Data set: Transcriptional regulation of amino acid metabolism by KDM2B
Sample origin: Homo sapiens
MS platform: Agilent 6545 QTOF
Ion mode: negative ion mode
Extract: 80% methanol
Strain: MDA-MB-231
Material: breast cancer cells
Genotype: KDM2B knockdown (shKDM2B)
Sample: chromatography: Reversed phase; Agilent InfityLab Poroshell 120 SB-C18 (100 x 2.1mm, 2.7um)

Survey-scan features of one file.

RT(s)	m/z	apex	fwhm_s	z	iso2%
688	221.1289	2.1e5	5	1	-
688	267.1351	7.3e4	5	1	-
688	375.0087	5.1e4	5	-	-
688	356.0236	4.5e4	81	-	-
688	342.0074	4.3e4	79	-	-
688	192.9885	7.4e4	34	-	-
688	178.1225	5.9e4	4	-	-
688	377.0247	5.7e4	21	-	-
688	459.0479	5.5e4	43	-	-
689	223.0974	2.2e5	4	1	-
689	315.1817	4.1e4	14	-	-
690	102.9553	1.6e5	170	-	-
691	273.1346	5.7e4	6	-	-
691	487.0051	3.8e4	65	-	-
691	259.1550	3.8e4	6	-	-
691	214.9931	3.6e4	24	-	-
692	278.9874	1.2e5	14	-	-
692	381.1675	1.1e5	6	1	9
692	345.0174	5.8e4	32	-	-
692	300.0627	1.5e5	5	-	-
692	336.0393	1.3e5	5	-	-
692	331.0021	8.0e4	110	-	-
692	346.0681	5.1e4	4	-	-
692	241.1445	5.0e4	6	-	-
692	338.0356	4.6e4	5	-	-
692	207.0461	4.4e4	3	-	-
693	368.9997	1.8e5	97	-	-
693	343.0034	8.6e4	7	-	-
693	271.1555	4.9e4	6	-	-
694	309.1017	5.2e4	5	-	-
694	483.0290	4.5e4	61	-	-
694	383.0148	1.7e5	177	-	-
695	281.0027	1.2e5	27	-	-
695	247.0002	1.0e5	9	-	-
695	253.0101	5.5e4	12	-	-
695	469.0135	4.6e4	81	-	-
695	515.0352	3.5e4	42	-	-
695	298.9962	6.0e4	11	-	-
696	365.0238	1.1e5	58	-	-
696	259.1183	5.2e4	3	-	-
696	489.1987	3.6e4	6	1	-
697	187.1329	6.3e4	4	-	-
697	411.0097	6.3e4	15	-	-
697	244.9850	6.3e4	5	-	-
697	188.9322	3.9e4	11	-	-
697	164.9263	9.5e4	7	-	-
697	411.0467	6.1e4	7	-	-
697	160.9753	5.1e4	9	-	-
697	505.0336	3.7e4	68	-	-
698	319.0639	1.3e5	8	-	-
698	374.0136	5.4e4	129	-	-
698	376.9868	5.1e4	5	-	-
698	206.0165	4.9e4	25	-	-
699	347.0132	6.4e4	5	-	-
701	317.0232	8.2e4	60	-	-
701	268.9853	8.5e4	65	1	-
701	299.0132	5.2e4	5	-	-
701	245.1395	4.9e4	6	-	-
701	231.1599	3.8e4	4	-	-
702	479.0174	4.0e4	5	-	-
702	192.9283	4.8e4	4	-	-
704	1034.5514	6.0e4	3	2	-
704	441.0193	4.5e4	9	-	-
704	209.0943	1.1e5	3	1	-
704	347.0334	6.6e4	8	-	-
705	427.0216	5.7e4	3	-	-
705	206.0164	4.5e4	2	-	-
706	337.0290	2.3e5	194	-	-
707	343.0196	1.0e5	12	-	-
707	289.1659	7.6e4	4	-	-
707	310.9957	6.2e4	9	-	-
707	856.9298	3.6e4	4	2	-
707	207.0178	4.3e4	9	-	-
708	461.0069	5.6e4	37	1	-
708	387.0258	2.7e5	148	1	-
708	215.1282	2.0e5	5	-	-
708	329.0042	1.5e5	62	-	-
708	222.9993	8.0e4	6	-	-
708	281.0455	6.4e4	4	-	-
709	292.9867	8.5e4	7	-	-
709	375.0088	6.7e4	5	-	-
710	252.9898	4.3e4	6	-	-
710	289.0084	8.1e4	74	-	-
711	259.1549	9.5e4	6	1	-
711	311.0133	6.3e4	9	-	-
711	188.9507	1.5e5	11	-	-
712	253.1080	1.1e5	7	1	-
712	427.0413	6.3e4	3	-	-
712	358.9955	3.2e5	103	1	-
712	417.0000	1.0e5	102	-	-
712	445.0323	9.5e4	112	-	-
712	164.9263	7.8e4	17	-	-
712	193.0299	5.5e4	7	-	-
712	206.0165	4.8e4	8	-	-
713	296.9976	3.4e5	18	-	-
713	223.0194	7.3e4	3	-	-
713	466.9981	6.2e4	62	-	-
713	296.1478	7.1e4	5	-	-
713	214.9932	4.9e4	8	-	-
713	271.1555	4.6e4	6	-	-
714	264.1374	1.1e5	4	-	-
715	403.1975	7.5e4	9	1	-
715	421.1867	4.5e4	5	1	-
715	278.9874	1.2e5	23	-	-
715	173.0269	8.8e4	15	-	-
716	418.2345	1.3e5	4	1	-
716	372.2295	8.7e4	4	-	-
716	164.8349	8.6e4	9	-	-
717	193.0898	6.6e4	4	-	-
717	587.7629	2.3e5	5	2	-
717	279.1270	1.4e5	4	-	-
717	413.0259	9.4e4	156	-	-
717	334.1410	4.9e4	3	-	-
717	1176.5326	4.3e4	4	1	-
718	414.1515	4.2e4	6	-	-
718	258.1714	8.9e4	4	-	-
718	273.1345	3.8e4	9	-	-
719	361.0104	1.8e5	55	-	-
719	259.1549	8.2e4	5	-	-
719	343.1586	5.3e4	6	-	-
719	529.0137	4.4e4	23	-	-
720	343.0033	1.7e5	20	-	-
720	339.1557	1.2e5	5	1	-
720	503.2142	1.0e5	5	1	-
720	215.1282	8.5e4	7	-	-
720	329.1905	7.8e4	5	1	-
720	326.9887	2.8e5	77	-	-
720	293.1506	1.8e5	5	-	-
720	186.9978	5.8e4	39	-	-
720	242.9853	3.7e4	17	-	-
721	271.0009	1.4e5	9	1	-
721	416.9999	1.0e5	7	-	-
721	403.0209	9.4e4	73	-	-
721	406.9967	8.8e4	41	-	-
721	347.0132	7.5e4	18	-	-
721	312.9908	5.8e4	20	-	-
721	489.0388	4.3e4	40	-	-
721	139.0001	4.2e4	21	-	-
722	435.0088	7.2e4	4	-	-
722	501.0199	5.3e4	83	-	-
722	253.0101	5.2e4	29	-	-
723	283.0007	1.2e5	134	-	-
723	381.0188	8.3e4	21	-	-
723	459.0112	5.2e4	4	-	-
723	335.0134	1.3e5	152	-	-
723	287.0125	1.1e5	115	-	-
723	537.0384	3.7e4	48	-	-
724	317.0230	9.4e4	9	-	-
724	526.1662	4.5e4	5	1	-
725	251.0925	2.4e5	4	1	-
725	206.0165	5.5e4	7	-	-
725	541.0503	4.4e4	20	-	-
726	519.0108	4.7e4	62	-	-
726	269.0851	2.0e5	6	1	-
726	368.9999	1.6e5	5	-	-
726	403.0018	9.3e4	4	-	-
726	299.0122	6.1e4	55	-	-
726	192.9282	5.1e4	27	-	-
727	223.0195	7.6e4	28	-	-
727	320.9984	1.6e5	70	-	-
727	164.9263	8.4e4	38	-	-
727	188.9322	4.1e4	20	-	-
728	371.0147	1.3e5	97	-	-
728	245.0017	1.0e5	32	-	-
728	406.0207	4.4e4	109	-	-
729	287.1505	2.0e5	5	1	-
729	401.0056	1.8e5	96	-	-
729	284.9964	9.6e4	135	-	-
729	222.0846	7.6e4	4	-	-
729	279.0060	6.1e4	15	-	-
730	435.0282	8.8e4	7	-	-
730	349.0122	6.7e4	5	-	-
730	162.9814	6.7e4	172	-	-
731	315.0075	9.5e4	68	1	-
731	206.0164	4.9e4	6	-	-
732	541.0152	4.0e4	14	-	-
732	415.0219	1.6e5	145	-	-
732	477.0377	8.2e4	98	-	-
732	293.0035	5.4e4	23	-	-
733	403.0209	1.1e5	7	-	-
733	344.9965	9.0e4	18	-	-
733	523.0591	4.0e4	8	-	-
734	207.0460	6.7e4	49	-	-
734	489.0210	5.1e4	7	-	-
734	403.1974	4.1e4	4	-	-
734	853.5199	3.6e4	3	-	-
734	272.1866	8.6e4	5	-	-
734	413.0051	8.1e4	9	-	-
734	380.9998	7.2e4	4	-	-
735	300.9916	1.3e5	129	-	-
735	241.1444	1.0e5	4	-	-
735	459.0483	5.8e4	5	-	-
735	523.0235	4.6e4	45	-	-
736	229.0088	4.0e4	14	-	-
736	362.1729	3.6e4	4	-	-
736	369.0349	1.6e5	3	-	-
736	328.9878	1.2e5	8	-	-
736	413.0248	7.9e4	3	-	-
736	349.0122	7.5e4	4	-	-
737	370.9606	3.1e5	5	1	-
737	282.9826	1.6e5	11	-	-
737	206.0498	5.1e4	3	-	-
739	533.0268	4.6e4	59	1	-
739	281.0457	7.5e4	17	-	-
740	310.9950	5.8e4	23	-	-
740	161.0445	5.4e4	18	-	-
741	495.0283	1.1e5	98	-	-
741	273.1710	7.4e4	9	1	-
741	279.0533	6.8e4	7	-	-
741	311.0129	5.4e4	10	-	-
742	356.9992	2.4e5	33	-	-
742	433.0118	1.9e5	144	-	-
742	344.9794	1.4e5	6	-	-
742	397.0300	1.2e5	123	-	-
742	367.0199	1.2e5	100	-	-
742	271.1555	1.2e5	5	1	-
742	491.0176	5.7e4	81	-	-
742	489.0385	5.4e4	12	-	-
742	537.0194	4.1e4	3	-	-
742	463.0225	1.2e5	148	-	-
742	449.0061	1.2e5	102	-	-
742	251.0538	6.2e4	14	-	-
742	551.0165	3.9e4	44	-	-
744	523.0235	5.5e4	8	-	-
744	209.0849	1.5e5	2	1	-
744	321.0569	1.5e5	4	-	-
744	431.0155	1.2e5	161	-	-
744	268.9854	1.1e5	7	-	-
744	293.0502	1.1e5	17	-	-
744	288.0348	8.2e4	292	-	-
744	380.9991	8.1e4	6	-	-
744	279.0061	6.6e4	5	-	-
744	285.1706	4.2e4	18	-	-
744	561.0199	4.0e4	30	-	-
745	368.9997	1.7e5	18	-	-
745	280.9835	1.3e5	10	-	-
745	365.0043	9.5e4	8	-	-
745	283.0008	8.8e4	40	-	-
745	292.0491	8.4e4	316	-	-
745	313.0104	6.8e4	22	-	-
745	481.0130	1.2e5	112	-	-
745	459.0274	6.5e4	17	-	-
749	240.9900	1.8e5	14	-	-
749	473.1926	1.8e5	11	1	10
749	281.1428	8.9e4	4	-	-
749	194.0297	3.9e4	107	-	-
749	435.9576	3.7e4	5	-	-
749	401.0047	1.7e5	78	-	-
749	295.0003	9.2e4	92	-	-
749	213.1492	7.2e4	6	-	-
750	238.0715	7.4e4	7	-	-
750	287.1505	4.9e4	5	-	-
751	389.0052	1.5e5	169	-	-
751	329.0040	1.0e5	44	-	-
751	365.0235	9.8e4	7	-	-
751	206.0498	5.6e4	11	-	-
751	392.0047	4.1e4	88	-	-
751	453.0162	2.0e5	9	1	-
751	331.0468	7.7e4	19	-	-
751	305.1510	4.6e4	3	-	-
751	533.0071	3.9e4	3	-	-
752	351.1566	8.7e4	5	1	-
752	206.0164	5.7e4	13	-	-
753	429.0362	1.2e5	109	-	-
753	199.1334	9.8e4	6	1	-
753	269.1393	7.5e4	5	-	-
753	231.1599	3.6e4	5	-	-
754	275.0575	3.3e5	103	-	-
754	252.1325	1.1e5	4	-	-
754	289.0082	8.3e4	5	-	-
754	280.9836	7.2e4	4	-	-
754	493.0489	6.8e4	6	-	-
754	297.1346	5.3e4	4	-	-
754	160.9755	5.1e4	6	-	-
754	424.0110	4.8e4	74	-	-
754	521.0076	4.2e4	11	-	-
754	512.2691	4.1e4	8	1	-
755	371.0148	1.3e5	13	-	-
755	279.0060	7.3e4	9	-	-
755	186.9978	7.1e4	14	-	-
755	309.1017	5.5e4	4	-	-
755	311.1323	5.1e4	8	-	-
755	252.9895	3.6e4	5	-	-
755	360.9941	1.6e5	9	-	-
755	417.2140	1.4e5	5	1	-
755	312.9909	8.4e4	48	-	-
755	523.0235	5.5e4	11	-	-
755	551.0162	3.9e4	6	-	-
756	338.9886	1.8e5	17	-	-
756	379.0010	1.7e5	88	1	-
756	346.9951	1.5e5	18	-	-
756	288.9916	9.2e4	16	-	-
756	310.9946	5.8e4	9	-	-
756	229.1440	4.3e4	8	-	-
756	243.0055	4.1e4	33	-	-
757	344.9794	1.1e5	8	-	-
757	499.0036	9.6e4	56	-	-
758	286.2026	3.8e4	4	-	-
758	464.1866	5.2e4	4	1	-
758	347.2437	4.1e4	4	-	-
759	353.0042	1.6e5	139	-	-
759	332.9982	1.1e5	55	-	-
759	527.0343	9.9e4	89	1	-
759	575.0153	4.1e4	4	-	-
760	399.0258	1.1e5	22	-	-
760	393.0180	1.0e5	88	-	-
760	281.0456	9.6e4	5	-	-
760	493.0130	8.0e4	59	1	-
760	517.0310	6.4e4	31	-	-
760	201.1126	5.7e4	4	-	-
760	871.4959	9.6e4	5	1	40
760	311.0127	5.7e4	11	-	-
760	253.0100	3.8e4	7	-	-
761	385.0114	1.6e5	140	-	-
761	317.0028	1.0e5	100	-	-
761	456.0177	4.5e4	106	-	-
761	374.9900	1.7e5	56	-	-
761	259.1549	6.9e4	5	-	-
761	268.9854	5.1e4	6	-	-
761	402.0449	4.9e4	77	-	-
761	543.0111	4.8e4	5	-	-
761	293.0034	4.5e4	27	-	-
761	242.9432	3.7e4	4	-	-
761	575.0347	3.6e4	7	-	-
761	553.0135	3.6e4	24	-	-
762	376.9852	1.7e5	43	1	-
762	201.1490	5.7e4	4	-	-
763	160.9755	4.8e4	6	-	-
764	541.0500	6.1e4	34	-	-
764	206.0167	5.8e4	6	-	-
765	411.0077	1.1e5	112	-	-
765	272.1867	9.2e4	4	-	-
765	303.1816	4.8e4	5	-	-
765	427.0205	9.1e4	95	-	-
765	331.0012	8.9e4	17	-	-
765	244.9849	7.1e4	43	-	-
765	244.0014	4.4e4	8	-	-
765	438.0263	4.2e4	84	-	-
766	423.0082	3.4e5	119	-	-
766	419.0326	2.3e5	127	-	-
766	298.9940	1.3e5	9	-	-
766	513.0181	1.2e5	111	-	-
766	406.9961	1.2e5	82	-	-
766	445.0119	1.1e5	123	-	-
766	209.1539	7.4e4	5	-	-
766	555.0292	5.0e4	60	-	-
766	863.4317	4.1e4	4	1	-
766	399.0258	1.2e5	8	-	-
768	325.0091	1.4e5	88	1	-
768	525.0200	7.5e4	45	-	-
768	193.0300	6.9e4	10	-	-
768	297.1469	6.4e4	7	-	-
768	506.1787	5.1e4	9	-	-
768	569.0450	4.1e4	8	-	-
769	285.1705	4.8e4	5	-	-
769	301.1659	3.7e4	8	-	-
770	356.9984	1.6e5	61	-	-
770	403.0018	1.3e5	42	-	-
770	425.0251	8.6e4	98	-	-
770	490.9971	5.4e4	6	-	-
770	269.0023	4.2e4	7	-	-
770	327.0067	8.6e4	14	-	-
770	199.0163	5.1e4	6	-	-
771	339.0068	1.1e5	6	-	-
771	493.0491	7.4e4	10	-	-
771	229.0086	4.4e4	8	-	-
772	461.0442	9.4e4	88	-	-
772	498.1714	4.9e4	5	-	-
772	287.1505	3.9e4	5	-	-
772	348.2011	9.4e4	5	-	-
772	399.2024	5.1e4	5	-	-
773	388.1062	2.1e5	5	-	-
773	485.3599	2.0e5	3	1	-
773	447.0270	1.8e5	119	-	-
773	403.0202	1.7e5	7	-	-
773	300.1350	1.3e5	4	-	-
773	381.0175	9.4e4	10	-	-
773	342.1015	9.3e4	4	-	-
773	509.0241	7.7e4	10	1	-
773	340.1532	6.0e4	4	-	-
773	257.1760	5.5e4	8	-	-
773	347.2038	5.0e4	3	-	-
773	225.1491	4.8e4	4	-	-
773	302.1315	4.7e4	4	-	-
773	583.0233	4.7e4	50	-	-
773	378.0772	4.5e4	4	-	-
774	455.0148	3.1e5	100	-	-
774	437.0230	3.0e5	124	-	-
774	408.9918	2.3e5	101	1	-
774	465.0179	2.0e5	122	-	-
774	417.0176	1.7e5	129	-	-
774	197.8071	1.5e5	29	-	-
774	195.8099	1.4e5	5	-	-
774	421.0117	1.3e5	167	-	-
774	395.0147	9.9e4	133	-	-
774	289.0083	8.4e4	45	-	-
774	533.0069	8.2e4	23	-	-
774	458.9910	8.1e4	6	-	-
774	509.0434	7.9e4	9	-	-
774	288.1820	7.9e4	4	-	-
